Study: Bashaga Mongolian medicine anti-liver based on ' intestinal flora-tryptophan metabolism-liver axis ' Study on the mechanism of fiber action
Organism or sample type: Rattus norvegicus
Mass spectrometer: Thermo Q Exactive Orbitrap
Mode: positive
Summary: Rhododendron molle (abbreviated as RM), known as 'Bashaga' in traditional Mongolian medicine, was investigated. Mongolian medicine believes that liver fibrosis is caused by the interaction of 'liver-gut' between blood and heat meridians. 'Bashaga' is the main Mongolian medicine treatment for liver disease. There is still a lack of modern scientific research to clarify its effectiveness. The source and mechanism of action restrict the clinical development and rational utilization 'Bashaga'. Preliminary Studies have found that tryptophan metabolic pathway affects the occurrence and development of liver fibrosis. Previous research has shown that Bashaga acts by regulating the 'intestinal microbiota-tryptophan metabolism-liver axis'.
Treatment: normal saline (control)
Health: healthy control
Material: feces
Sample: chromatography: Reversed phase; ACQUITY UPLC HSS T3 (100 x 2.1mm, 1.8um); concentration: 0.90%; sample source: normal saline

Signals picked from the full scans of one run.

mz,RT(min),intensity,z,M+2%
163.1483,9.31,8.5e5,-,-
135.1170,9.31,7.9e5,-,-
781.5311,9.31,7.2e5,1,-
629.4392,9.31,6.9e5,1,-
193.1590,9.31,6.7e5,-,-
631.4549,9.31,6.7e5,1,-
147.1170,9.31,6.4e5,-,-
119.0860,9.31,6.2e5,-,-
463.2435,9.31,6.1e5,-,-
261.2215,9.31,5.9e5,-,-
145.1014,9.31,5.8e5,-,-
187.1485,9.31,5.5e5,-,-
205.1954,9.31,5.5e5,-,-
300.2900,9.31,5.4e5,-,-
597.4122,9.31,5.4e5,-,-
159.1171,9.31,4.9e5,-,-
257.2265,9.31,4.5e5,-,-
121.1016,9.31,4.4e5,-,-
123.1172,9.31,4.3e5,-,-
243.1745,9.31,4.0e5,-,-
417.3370,9.31,3.9e5,-,-
647.4498,9.31,3.7e5,-,-
790.5522,9.31,3.7e5,-,-
395.3678,9.31,3.5e5,-,-
130.1544,9.31,3.1e5,-,-
890.5680,9.31,3.0e5,-,-
107.0861,9.31,2.8e5,-,-
497.3245,9.31,2.4e5,-,-
759.4969,9.31,2.3e5,-,-
467.3146,9.31,2.1e5,-,-
445.2772,9.31,1.9e5,-,-
782.0122,9.31,1.9e5,-,-
336.2383,9.31,1.9e5,-,-
137.1327,9.31,1.4e5,-,-
185.9891,9.31,1.3e5,-,-
737.5037,9.34,1.1e6,-,-
595.3973,9.34,1.0e6,-,-
165.0913,9.34,6.3e5,-,-
715.5204,9.34,5.2e5,-,-
629.4752,9.34,3.6e5,-,-
661.4648,9.34,3.6e5,-,-
445.3680,9.34,2.1e5,-,-
201.2327,9.34,2.0e5,-,-
661.4064,9.34,1.8e5,-,-
603.3655,9.34,1.7e5,-,-
228.0076,9.34,1.7e5,-,-
499.3245,9.38,1.8e6,-,-
693.4759,9.38,1.5e6,1,-
336.2746,9.38,1.3e6,-,-
501.3560,9.38,9.1e5,-,-
413.3782,9.38,8.9e5,1,-
319.2481,9.38,7.5e5,-,-
671.4942,9.38,5.8e5,-,-
746.5255,9.38,5.5e5,-,-
354.3733,9.38,2.2e5,-,-
152.9952,9.38,2.0e5,-,-
891.5210,9.38,1.8e5,-,-
142.9913,9.38,1.7e5,-,-
446.7664,9.38,1.7e5,-,-
469.3295,9.42,1.7e6,1,-
429.3367,9.42,1.3e6,1,-
525.3403,9.42,1.0e6,-,-
649.4495,9.42,9.9e5,1,-
627.4677,9.42,4.5e5,-,-
181.9885,9.42,1.8e5,-,-
550.3872,9.45,9.1e5,1,-
702.5001,9.45,8.4e5,-,-
237.2216,9.45,7.4e5,-,-
255.2321,9.45,7.3e5,-,-
269.2475,9.45,4.5e5,-,-
219.2110,9.45,3.7e5,-,-
461.3630,9.45,2.8e5,-,-
391.2846,9.45,2.0e5,-,-
422.2748,9.45,1.6e5,-,-
481.3657,9.49,1.4e6,-,-
388.2227,9.49,1.1e6,2,-
605.4233,9.49,1.0e6,-,-
307.2634,9.49,6.9e5,-,-
583.4418,9.49,6.6e5,-,-
397.3105,9.49,5.8e5,-,-
419.3521,9.49,4.4e5,-,-
282.9105,9.49,1.9e5,-,-
187.1267,9.49,1.2e5,-,-
658.4737,9.53,1.2e6,-,-
391.3208,9.53,1.1e6,-,-
455.3521,9.53,9.9e5,-,-
561.3977,9.53,8.9e5,-,-
112.5201,9.53,7.4e5,-,-
457.3310,9.53,5.2e5,-,-
775.4379,9.53,5.2e5,1,-
481.3294,9.53,4.1e5,-,-
130.1541,9.53,3.7e5,-,-
858.0642,9.53,3.3e5,-,-
453.2614,9.53,2.9e5,-,-
435.2508,9.53,1.7e5,-,-
304.3003,9.53,1.3e5,-,-
614.4473,9.56,2.0e6,1,-
411.3624,9.56,1.8e6,1,-
393.3516,9.56,1.2e6,1,-
517.3716,9.56,1.0e6,-,-
353.2666,9.56,9.1e5,-,-
495.3898,9.56,4.8e5,-,-
403.2841,9.56,4.6e5,-,-
358.2949,9.56,4.2e5,-,-
368.4254,9.56,3.8e5,-,-
100.0135,9.56,2.3e5,-,-
638.4079,9.56,2.1e5,-,-
425.3418,9.60,2.1e6,1,-
441.2980,9.60,1.4e6,1,-
473.3454,9.60,9.3e5,-,-
879.5764,9.60,3.7e5,2,-
482.3321,9.60,2.1e5,-,-
363.3109,9.63,1.3e6,-,-
455.3151,9.63,1.1e6,1,-
429.3192,9.63,1.1e6,-,-
461.2881,9.63,8.1e5,2,-
439.3222,9.63,8.0e5,-,-
496.3119,9.63,6.4e5,-,-
459.3463,9.63,5.8e5,-,-
415.3210,9.63,5.7e5,-,-
389.3051,9.63,5.6e5,-,-
401.3418,9.63,5.3e5,-,-
382.2440,9.63,4.4e5,-,-
674.7786,9.63,4.1e5,-,-
838.5281,9.63,3.4e5,-,-
256.3001,9.63,2.7e5,-,-
882.5537,9.63,2.1e5,-,-
319.2845,9.67,1.9e6,-,-
419.3252,9.67,1.6e6,-,-
227.6168,9.67,1.1e6,-,-
341.2665,9.67,1.1e6,-,-
380.3373,9.67,9.8e5,-,-
397.3427,9.67,9.3e5,-,-
281.2477,9.67,8.4e5,-,-
371.2947,9.67,8.3e5,-,-
385.2927,9.67,7.9e5,-,-
303.2321,9.67,7.8e5,-,-
297.2408,9.67,6.3e5,-,-
163.1484,9.67,4.8e5,-,-
161.1327,9.67,4.6e5,-,-
165.1640,9.67,3.7e5,-,-
379.3210,9.71,2.1e6,-,-
379.2844,9.71,6.5e5,-,-
520.3849,9.71,6.2e5,-,-
835.5493,9.71,5.7e5,2,-
411.2874,9.71,4.5e5,-,-
858.5725,9.71,4.0e5,-,-
661.4207,9.71,3.2e5,3,-
794.0009,9.71,3.1e5,2,-
860.0394,9.71,3.1e5,2,-
689.1194,9.71,2.7e5,3,-
612.3231,9.71,2.1e5,-,-
447.3472,9.71,2.0e5,-,-
409.3467,9.74,1.7e6,1,-
437.3629,9.74,1.3e6,1,-
531.3497,9.74,5.0e5,-,-
647.0796,9.74,4.9e5,-,-
833.4795,9.74,4.5e5,1,-
857.5630,9.74,4.5e5,-,-
791.5232,9.74,4.4e5,2,-
838.0273,9.74,3.1e5,-,-
443.3890,9.74,2.9e5,-,-
139.1119,9.74,2.0e5,-,-
249.1850,9.74,1.5e5,-,-
417.2436,9.78,1.7e6,2,-
457.3679,9.78,1.6e6,1,-
207.1746,9.78,1.3e6,-,-
203.1797,9.78,1.2e6,-,-
487.3245,9.78,1.1e6,-,-
189.1641,9.78,1.1e6,-,-
663.4807,9.78,9.1e5,1,-
149.1327,9.78,8.9e5,-,-
443.3525,9.78,8.5e5,1,-
357.2790,9.78,7.9e5,-,-
177.1640,9.78,7.0e5,-,-
425.3785,9.78,6.5e5,-,-
175.1484,9.78,6.3e5,-,-
769.5105,9.78,5.5e5,2,-
747.4970,9.78,5.3e5,-,-
135.1170,9.78,4.9e5,-,-
159.1171,9.78,4.7e5,-,-
813.5363,9.78,4.6e5,2,-
130.1542,9.78,4.4e5,-,-
147.1170,9.78,4.2e5,-,-
119.0860,9.78,3.9e5,-,-
959.1248,9.78,3.8e5,-,-
676.4295,9.78,3.5e5,-,-
191.1795,9.78,2.7e5,-,-
704.1293,9.78,1.8e5,-,-
462.2744,9.81,1.9e6,1,-
441.3376,9.81,1.6e6,-,-
631.4545,9.81,1.2e6,1,-
423.3263,9.81,7.6e5,-,-
413.3048,9.81,6.4e5,-,-
771.9873,9.81,3.9e5,-,-
659.7686,9.81,3.2e5,3,-
918.0768,9.81,2.6e5,-,-
939.0885,9.81,2.5e5,2,-
728.4635,9.81,2.0e5,-,-
959.6264,9.81,2.0e5,-,-
427.3034,9.89,2.1e6,-,-
247.1324,9.89,2.0e6,-,-
633.4701,9.89,1.4e6,-,-
225.6189,9.89,1.4e6,-,-
443.2979,9.89,1.1e6,-,-
227.6167,9.89,8.6e5,-,-
385.3467,9.89,6.8e5,-,-
382.2441,9.89,5.6e5,-,-
490.3093,9.89,5.4e5,-,-
387.3105,9.89,5.3e5,-,-
352.3212,9.89,5.1e5,-,-
110.5222,9.89,4.6e5,-,-
645.0933,9.89,4.5e5,3,-
630.4180,9.89,4.3e5,3,-
853.5118,9.89,4.0e5,-,-
875.5247,9.89,3.9e5,2,-
215.9836,9.89,3.4e5,-,-
749.9746,9.89,3.4e5,2,-
897.5393,9.89,3.4e5,-,-
674.4437,9.89,3.1e5,-,-
418.2472,9.89,2.6e5,-,-
619.0463,9.89,2.6e5,-,-
465.1651,9.89,2.4e5,-,-
277.2164,9.92,2.0e6,1,-
870.5704,9.92,1.7e6,-,-
892.5833,9.92,1.2e6,2,-
291.2320,9.92,8.6e5,-,-
873.0479,9.92,8.2e5,2,-
914.5972,9.92,7.9e5,2,-
895.0609,9.92,7.6e5,2,-
632.0696,9.92,6.2e5,3,-
374.3031,9.92,6.0e5,-,-
936.6107,9.92,5.7e5,2,-
646.7451,9.92,4.9e5,-,-
917.0740,9.92,4.7e5,2,-
647.4135,9.92,4.5e5,-,-
725.4842,9.92,3.7e5,2,-
894.0880,9.92,3.3e5,-,-
747.9987,9.92,3.2e5,-,-
681.4572,9.92,2.6e5,-,-
325.9375,9.92,2.5e5,-,-
874.5521,9.92,2.5e5,-,-
399.2720,9.96,1.5e6,1,-
132.0353,9.96,6.2e5,-,-
121.0289,9.96,1.6e5,-,-
497.3605,9.99,2.1e6,1,-
443.3155,9.99,2.0e6,-,-
441.3003,9.99,1.6e6,-,-
415.3575,9.99,1.2e6,-,-
455.3504,9.99,1.1e6,-,-
191.1068,9.99,9.4e5,-,-
151.0756,9.99,5.1e5,-,-
205.1226,9.99,4.3e5,-,-
617.3946,9.99,4.2e5,3,-
615.7426,9.99,4.2e5,3,-
937.6131,9.99,2.7e5,-,-
504.3064,9.99,2.6e5,-,-
324.2898,9.99,2.3e5,-,-
483.3085,9.99,1.9e5,-,-
826.5440,10.03,2.1e6,2,-
804.5311,10.03,1.9e6,2,-
782.5181,10.03,1.9e6,2,-
848.5578,10.03,1.5e6,2,-
829.0218,10.03,1.5e6,2,-
295.2634,10.03,1.4e6,1,-
807.0090,10.03,1.3e6,2,-
871.0722,10.03,1.3e6,2,-
851.0351,10.03,1.2e6,2,-
342.3004,10.03,5.9e5,-,-
602.7187,10.03,3.7e5,3,-
703.4709,10.03,3.0e5,-,-
399.3258,10.03,2.6e5,-,-
355.2632,10.03,2.1e5,-,-
818.0298,10.03,1.6e5,-,-
760.5053,10.07,1.6e6,2,-
355.2458,10.07,1.6e6,-,-
350.2903,10.07,1.4e6,-,-
784.9959,10.07,1.3e6,2,-
738.4918,10.07,1.3e6,2,-
200.2276,10.07,1.2e6,-,-
611.4881,10.07,7.0e5,-,-
333.2636,10.07,6.9e5,-,-
719.4577,10.07,6.2e5,2,-
411.3261,10.07,5.8e5,-,-
891.5205,10.07,4.6e5,1,-
142.9838,10.07,4.1e5,-,-
854.0136,10.07,3.6e5,-,-
101.5093,10.07,2.3e5,-,-
739.9956,10.07,2.3e5,-,-
717.3958,10.07,2.2e5,-,-
619.3801,10.07,1.9e5,-,-
421.7945,10.07,1.9e5,-,-
673.4537,10.07,1.7e5,-,-
301.1258,10.07,1.7e5,-,-
427.3576,10.10,1.8e6,-,-
409.3470,10.10,1.6e6,-,-
451.3185,10.10,9.4e5,-,-
809.4856,10.10,4.6e5,2,-
831.4987,10.10,4.1e5,2,-
490.8110,10.10,3.5e5,-,-
628.4276,10.10,2.6e5,-,-
174.1280,10.10,2.4e5,-,-
172.1697,10.10,2.3e5,-,-
111.0242,10.10,2.3e5,-,-
445.3681,10.10,2.1e5,-,-
721.9357,10.10,2.0e5,-,-
612.3224,10.10,1.6e5,-,-
132.0354,10.14,1.1e6,-,-
425.3420,10.14,1.1e6,-,-
429.3366,10.14,8.9e5,1,-
443.3524,10.14,8.7e5,-,-
707.5461,10.14,7.4e5,-,-
485.3244,10.14,7.1e5,-,-
765.4603,10.14,6.0e5,2,-
470.3362,10.14,5.9e5,-,-
787.4733,10.14,4.1e5,2,-
282.9106,10.14,4.0e5,-,-
309.2789,10.14,3.8e5,-,-
431.3528,10.14,3.6e5,-,-
354.9321,10.14,2.9e5,-,-
429.3735,10.17,2.2e6,1,-
143.9811,10.17,1.7e6,-,-
440.2900,10.17,1.6e6,-,-
762.9826,10.17,1.4e6,2,-
100.5105,10.17,1.3e6,-,-
329.2479,10.17,1.2e6,-,-
284.9110,10.17,1.1e6,-,-
165.0913,10.17,1.1e6,-,-
716.4787,10.17,9.2e5,-,-
740.9696,10.17,8.5e5,2,-
153.9936,10.17,8.2e5,-,-
286.9064,10.17,5.0e5,-,-
201.2348,10.17,5.0e5,-,-
397.3470,10.17,4.5e5,-,-
198.0175,10.17,4.3e5,-,-
743.4468,10.17,4.2e5,2,-
201.2338,10.17,3.6e5,-,-
131.1653,10.17,3.4e5,-,-
463.8454,10.17,2.7e5,-,-
214.2533,10.17,2.6e5,-,-
166.9911,10.17,2.6e5,-,-
573.3180,10.17,2.5e5,-,-
249.1850,10.17,1.8e5,-,-
270.3308,10.17,1.7e5,-,-
145.9808,10.21,4.8e5,-,-
469.3296,10.21,4.4e5,-,-
483.3722,10.21,3.0e5,-,-
160.9839,10.21,2.9e5,-,-
309.2427,10.25,1.8e6,-,-
393.2997,10.25,1.2e6,-,-
574.3882,10.25,6.7e5,2,-
718.9567,10.25,6.6e5,-,-
674.9297,10.25,3.6e5,2,-
111.0246,10.25,3.5e5,-,-
116.1438,10.25,2.1e5,-,-
257.1152,10.25,1.6e5,-,-
112.5201,10.28,1.8e6,-,-
223.9887,10.28,1.5e6,-,-
109.5221,10.28,1.3e6,-,-
552.3747,10.28,9.8e5,-,-
115.9645,10.28,9.3e5,-,-
378.3346,10.28,8.4e5,-,-
133.5303,10.28,8.0e5,-,-
716.9806,10.28,7.0e5,2,-
108.5181,10.28,5.8e5,-,-
447.3570,10.28,5.6e5,-,-
554.8524,10.28,5.4e5,-,-
696.9433,10.28,5.4e5,2,-
140.9856,10.28,5.3e5,-,-
133.0332,10.28,4.8e5,-,-
142.9914,10.28,4.7e5,-,-
195.9938,10.28,4.1e5,-,-
441.3303,10.28,4.0e5,2,-
243.0026,10.28,3.3e5,-,-
383.3310,10.28,3.2e5,-,-
167.9865,10.28,2.9e5,-,-
100.0121,10.28,2.8e5,-,-
422.2754,10.28,2.3e5,-,-
112.9672,10.28,2.1e5,-,-
217.1955,10.32,1.9e6,-,-
111.5195,10.32,1.6e6,-,-
723.3878,10.32,1.5e6,-,-
463.2821,10.32,1.3e6,1,-
313.2738,10.32,1.2e6,-,-
114.0170,10.32,8.6e5,-,-
399.3260,10.32,8.5e5,-,-
694.4656,10.32,7.2e5,2,-
142.9838,10.32,6.3e5,-,-
175.1484,10.32,6.2e5,-,-
201.1640,10.32,5.4e5,-,-
457.3315,10.32,4.2e5,-,-
596.4028,10.32,4.2e5,-,-
672.4531,10.32,4.0e5,2,-
113.5189,10.32,3.9e5,-,-
389.2485,10.32,3.3e5,-,-
257.2265,10.32,3.2e5,-,-
125.9726,10.32,1.3e5,-,-
540.5356,10.35,2.2e6,1,-
120.0259,10.35,1.9e6,-,-
475.2857,10.35,1.8e6,2,-
